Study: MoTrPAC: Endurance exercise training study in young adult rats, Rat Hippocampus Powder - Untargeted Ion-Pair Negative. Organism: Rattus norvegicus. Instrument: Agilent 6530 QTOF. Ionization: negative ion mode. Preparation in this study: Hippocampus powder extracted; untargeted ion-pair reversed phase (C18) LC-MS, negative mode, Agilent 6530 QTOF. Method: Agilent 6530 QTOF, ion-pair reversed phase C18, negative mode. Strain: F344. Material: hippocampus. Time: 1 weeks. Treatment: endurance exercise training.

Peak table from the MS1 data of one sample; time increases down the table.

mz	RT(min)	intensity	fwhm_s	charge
660.109	7.72	3.3e3	9	1
607.024	7.72	2.7e3	7	-
445.010	7.72	2.5e3	8	-
438.993	7.72	2.2e3	9	-
682.088	7.72	2.0e3	9	-
602.999	7.72	2.0e3	9	1
303.033	7.72	1.8e3	13	-
527.013	7.72	1.8e3	9	-
358.946	7.72	1.5e3	13	-
407.019	7.72	1.2e3	9	-
566.081	7.72	1.2e3	9	-
867.053	7.72	1.2e3	6	1
964.125	7.72	1.1e3	5	-
454.173	7.72	1.0e3	13	-
1062.024	7.72	9.5e2	27	-
585.043	7.73	4.0e3	7	-
363.006	7.73	2.8e3	8	-
520.995	7.73	2.1e3	9	-
867.059	7.73	1.7e3	9	1
823.045	7.73	1.6e3	6	-
584.994	7.73	1.3e3	18	-
609.015	7.73	1.3e3	7	-
496.192	7.73	1.1e3	13	-
541.033	7.75	2.7e3	8	1
982.018	7.75	1.6e3	38	-
570.077	7.75	1.5e3	7	-
801.062	7.75	1.4e3	6	-
563.057	7.75	1.3e3	10	-
920.134	7.75	1.3e3	7	-
356.994	7.75	1.1e3	5	-
548.096	7.77	3.2e3	6	-
451.003	7.77	2.8e3	7	-
548.977	7.77	1.1e3	4	-
1149.059	7.77	9.6e2	7	-
429.020	7.78	3.2e3	6	-
168.991	7.78	1.5e3	10	-
711.027	7.78	1.3e3	10	-
733.013	7.78	1.1e3	11	-
1040.037	7.78	1.0e3	54	-
620.997	7.80	1.4e3	5	-
268.916	7.83	2.8e3	11	-
983.995	7.83	2.4e3	14	-
724.115	7.83	1.6e3	5	-
706.991	7.83	1.5e3	8	-
865.067	7.83	1.2e3	8	-
887.048	7.83	1.2e3	10	-
690.017	7.83	9.9e2	7	-
96.970	7.83	9.9e2	12	-
702.133	7.85	2.1e3	6	1
627.066	7.85	2.1e3	7	1
775.034	7.85	1.8e3	7	-
599.985	7.85	1.8e3	7	1
553.046	7.85	1.7e3	7	-
797.021	7.85	1.5e3	8	-
1121.046	7.85	1.2e3	7	-
606.983	7.85	9.7e2	8	-
951.058	7.87	3.9e3	7	1
861.025	7.87	3.9e3	7	1
420.997	7.87	3.6e3	7	-
427.013	7.87	2.8e3	7	-
511.036	7.87	2.2e3	8	-
449.058	7.87	2.2e3	7	-
471.042	7.87	1.9e3	4	-
524.982	7.87	1.9e3	7	-
1163.080	7.87	1.8e3	6	1
946.002	7.87	1.3e3	6	-
1036.033	7.87	1.2e3	9	1
1099.072	7.87	1.1e3	7	-
873.983	7.87	1.1e3	5	-
700.154	7.87	1.1e3	6	-
1135.021	7.87	1.1e3	6	-
1049.020	7.87	1.0e3	6	-
422.955	7.88	4.2e3	7	-
754.024	7.88	4.2e3	6	1
1031.026	7.88	2.7e3	6	-
1009.046	7.88	2.5e3	6	-
1185.059	7.88	2.5e3	6	-
789.003	7.88	2.1e3	7	-
1100.045	7.88	2.0e3	7	-
767.020	7.88	2.0e3	5	-
423.969	7.88	1.7e3	5	-
745.032	7.88	1.5e3	5	-
1071.013	7.88	1.3e3	7	-
768.971	7.88	1.0e3	6	-
442.985	7.88	1.0e3	5	-
791.092	7.88	9.9e2	6	-
691.027	7.90	4.4e3	6	-
429.987	7.90	2.1e3	7	-
492.983	7.90	2.1e3	6	-
685.010	7.90	1.9e3	8	-
769.992	7.90	1.8e3	5	1
713.006	7.90	1.2e3	5	-
1091.058	7.90	1.1e3	4	-
560.201	7.90	1.1e3	4	-
502.999	7.92	2.6e3	7	-
405.032	7.92	2.4e3	6	-
748.006	7.92	1.6e3	4	1
511.989	7.92	1.3e3	7	-
527.960	7.92	1.2e3	5	-
724.991	7.92	9.8e2	6	-
